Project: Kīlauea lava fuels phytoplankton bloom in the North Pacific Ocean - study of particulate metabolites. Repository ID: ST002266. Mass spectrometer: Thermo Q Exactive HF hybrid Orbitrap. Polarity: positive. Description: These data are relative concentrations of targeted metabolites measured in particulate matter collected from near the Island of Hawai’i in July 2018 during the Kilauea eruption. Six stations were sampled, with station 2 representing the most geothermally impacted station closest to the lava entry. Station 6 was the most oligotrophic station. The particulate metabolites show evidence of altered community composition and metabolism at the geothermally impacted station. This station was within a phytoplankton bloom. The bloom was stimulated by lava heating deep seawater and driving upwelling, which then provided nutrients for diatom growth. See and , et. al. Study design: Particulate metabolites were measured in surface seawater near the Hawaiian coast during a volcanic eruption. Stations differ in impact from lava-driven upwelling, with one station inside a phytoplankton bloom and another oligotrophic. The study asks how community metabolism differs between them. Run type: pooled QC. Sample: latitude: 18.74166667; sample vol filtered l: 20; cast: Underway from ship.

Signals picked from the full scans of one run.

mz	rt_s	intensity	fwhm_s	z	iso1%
596.6009	41	1.2e6	2	-	-
422.7250	41	1.0e6	3	-	-
652.5625	41	1.0e6	2	-	-
112.8960	41	9.8e5	2	-	-
654.5598	41	9.0e5	3	-	-
840.4005	41	8.8e5	2	-	-
710.5210	41	8.6e5	2	-	-
498.6840	41	4.3e6	2	-	-
500.6811	41	4.2e6	2	-	-
438.7283	41	3.4e6	2	-	-
558.6397	41	3.3e6	2	-	-
556.6427	41	3.2e6	2	-	-
360.7721	41	3.2e6	3	-	-
502.6781	41	2.5e6	2	-	-
616.5983	41	2.4e6	2	-	-
444.7195	41	2.3e6	2	-	-
362.7692	41	2.1e6	3	-	-
560.6368	41	2.1e6	2	-	-
496.6869	41	2.0e6	2	-	-
614.6012	41	2.0e6	2	-	-
618.5954	41	1.9e6	2	-	-
536.6453	41	1.8e6	2	-	-
242.8579	41	1.7e6	4	-	-
674.5570	41	1.7e6	2	-	-
358.7751	41	1.6e6	4	-	-
554.6456	41	1.4e6	2	-	-
676.5537	41	1.3e6	2	-	-
732.5152	41	1.3e6	2	-	-
672.5598	41	1.2e6	2	-	-
792.4706	41	1.1e6	2	-	-
790.4738	41	1.0e6	2	-	-
538.6425	41	1.0e6	2	-	-
338.7848	41	9.3e5	2	-	-
516.6560	41	8.8e5	2	-	-
562.6338	41	8.7e5	2	-	-
175.1189	41	8.5e5	2	-	-
206.8938	41	1.8e7	2	-	-
264.8523	41	1.2e7	2	-	-
208.8908	41	1.2e7	2	-	-
266.8494	41	1.1e7	2	-	-
324.8080	41	1.0e7	2	-	-
382.7666	41	9.8e6	2	-	-
322.8110	41	8.3e6	2	-	-
440.7254	41	7.1e6	2	-	-
380.7696	41	6.2e6	2	-	-
384.7636	41	6.2e6	2	-	-
442.7224	41	5.3e6	2	-	-
326.8050	41	4.6e6	2	-	-
268.8464	41	3.5e6	2	-	-
210.8879	41	2.1e6	2	-	-
222.8677	41	1.9e6	2	-	-
244.8550	41	1.8e6	5	-	-
386.7607	41	1.7e6	2	-	-
398.7406	41	1.7e6	2	-	-
340.7820	41	1.3e6	2	-	-
486.7184	41	1.3e6	2	-	-
456.6994	41	1.2e6	2	-	-
628.6243	41	1.2e6	2	-	-
282.8233	41	1.2e6	2	-	-
684.5857	41	1.1e6	2	-	-
280.8262	41	1.1e6	2	-	-
124.8974	41	1.1e6	2	-	-
126.8954	41	1.1e6	2	-	-
544.6771	41	1.0e6	2	-	-
400.7377	41	1.0e6	2	-	-
328.8020	41	9.9e5	2	-	-
396.7435	41	9.5e5	2	-	-
426.7626	41	9.4e5	3	-	-
682.5888	41	9.2e5	2	-	-
742.5443	41	9.1e5	2	-	-
546.6742	41	8.7e5	2	-	-
458.6965	41	8.6e5	2	-	-
216.9226	42	2.8e7	2	1	2
392.7954	42	6.8e6	2	-	-
90.9771	42	6.3e6	2	-	-
332.8397	42	5.7e6	2	-	-
390.7983	42	5.4e6	2	-	-
236.0715	42	5.3e6	3	1	11
334.8368	42	5.2e6	2	-	-
274.8811	42	5.2e6	2	-	-
450.7542	42	5.0e6	2	-	-
200.0683	42	3.8e6	1	-	-
276.8782	42	3.6e6	2	-	-
508.7130	42	3.5e6	2	-	-
394.7926	42	3.5e6	2	-	-
452.7512	42	3.1e6	2	-	-
460.7829	42	2.9e6	2	-	-
448.7571	42	2.9e6	2	-	-
510.7101	42	2.6e6	2	-	-
518.7418	42	2.6e6	2	-	-
566.6716	42	2.5e6	2	-	-
568.6686	42	2.4e6	2	-	-
252.8867	42	2.1e6	2	-	-
148.9352	42	2.1e6	2	-	-
576.7004	42	1.9e6	2	-	-
312.8423	42	1.9e6	2	-	-
232.8965	42	1.9e6	2	-	-
506.7159	42	1.8e6	2	-	-
157.1699	42	1.8e6	1	-	-
310.8452	42	1.7e6	2	-	-
370.8011	42	1.7e6	2	-	-
626.6272	42	1.7e6	2	-	-
336.8338	42	1.7e6	2	-	-
578.6975	42	1.6e6	1	-	-
516.7448	42	1.6e6	1	-	-
428.7597	42	1.5e6	2	-	-
624.6301	42	1.5e6	2	-	-
520.7389	42	1.5e6	1	-	-
634.6589	42	1.4e6	2	-	-
368.8039	42	1.3e6	2	-	-
462.7800	42	1.3e6	1	-	-
438.7885	42	1.3e6	2	-	-
636.6560	42	1.2e6	2	-	-
380.8298	42	1.2e6	2	-	-
570.6656	42	1.2e6	2	-	-
564.6746	42	1.2e6	2	-	-
574.7033	42	1.2e6	1	-	-
224.8647	42	1.2e6	2	-	-
512.7072	42	1.1e6	2	-	-
204.9569	42	1.1e6	2	-	-
404.8214	42	1.0e6	1	-	-
408.7694	42	1.0e6	2	-	-
496.7472	42	9.9e5	2	-	-
694.6145	42	9.8e5	1	-	-
454.7482	42	9.3e5	2	-	-
436.7914	42	8.5e5	2	-	-
156.0420	42	1.6e7	1	-	-
226.9513	42	6.2e6	1	-	-
158.9640	42	4.2e6	2	-	-
184.0944	42	3.9e6	1	-	-
342.8686	42	3.4e6	2	-	-
400.8272	42	3.3e6	2	-	-
402.8243	42	3.1e6	2	-	-
137.0630	42	3.0e6	2	-	-
458.7859	42	2.1e6	2	-	-
262.9155	42	2.0e6	2	-	-
344.8657	42	1.9e6	1	-	-
410.8561	42	1.5e6	1	-	-
284.9099	42	1.3e6	1	-	-
352.8973	42	1.3e6	1	-	-
470.8119	42	1.2e6	1	-	-
320.8741	42	1.2e6	2	-	-
528.7706	42	1.1e6	1	-	-
586.7291	42	1.1e6	1	-	-
468.8149	42	1.1e6	1	-	-
378.8327	42	1.0e6	2	-	-
412.8531	42	9.8e5	1	-	-
278.8931	42	9.5e5	2	-	-
247.1651	42	9.0e5	1	-	-
644.6880	42	8.8e5	1	-	-
104.1073	42	3.6e7	2	1	5
140.0681	42	3.5e7	1	1	5
269.1251	42	4.1e6	2	-	-
154.0838	42	2.7e6	1	-	-
377.1456	42	2.0e6	2	-	-
157.0294	42	1.6e6	1	-	-
122.0715	42	1.1e6	1	-	-
98.0581	43	5.7e6	2	-	-
121.0683	43	2.2e6	2	-	-
252.1441	43	1.3e6	3	-	-
135.0474	43	1.3e8	2	1	6
116.0709	43	3.8e6	2	-	-
123.1147	43	2.6e6	2	-	-
193.1547	43	2.2e6	2	-	-
236.1492	43	1.9e6	2	-	-
313.0505	43	1.6e6	3	-	-
121.0320	43	1.2e6	2	-	-
148.0604	43	9.5e5	3	-	-
136.0469	43	8.5e5	2	-	-
118.0864	43	1.2e8	2	1	5
132.1020	43	4.7e7	3	1	7
151.1441	43	1.4e7	2	1	6
162.1124	43	1.4e7	2	1	8
165.0580	43	6.8e6	3	1	7
291.0686	43	2.9e6	3	1	11
176.0917	43	1.6e6	2	-	-
160.0968	43	1.6e6	2	-	-
193.0530	43	1.6e6	2	-	-
179.0736	44	1.9e7	3	1	7
176.1281	44	3.2e6	3	1	9
280.8378	44	1.4e6	7	-	-
190.1074	44	1.3e6	2	-	-
117.0549	44	1.2e6	2	-	-
143.0815	44	1.1e6	3	-	-
145.0608	44	1.0e6	2	-	-
282.8348	44	8.5e5	7	-	-
164.9205	44	7.7e6	9	-	-
126.1366	44	3.9e6	2	1	5
245.1133	45	4.3e6	3	1	10
147.0474	45	2.0e6	2	-	-
134.0813	45	1.4e6	2	-	-
397.0197	45	8.7e5	2	-	-
146.1175	45	2.5e7	2	1	8
144.1019	45	1.4e7	4	1	8
353.0557	45	2.6e6	2	1	10
222.8791	45	2.1e6	8	-	-
375.0377	45	1.7e6	2	1	11
175.1078	45	1.3e6	3	-	-
347.1450	45	9.4e5	3	-	-
155.0815	46	6.5e6	3	1	7
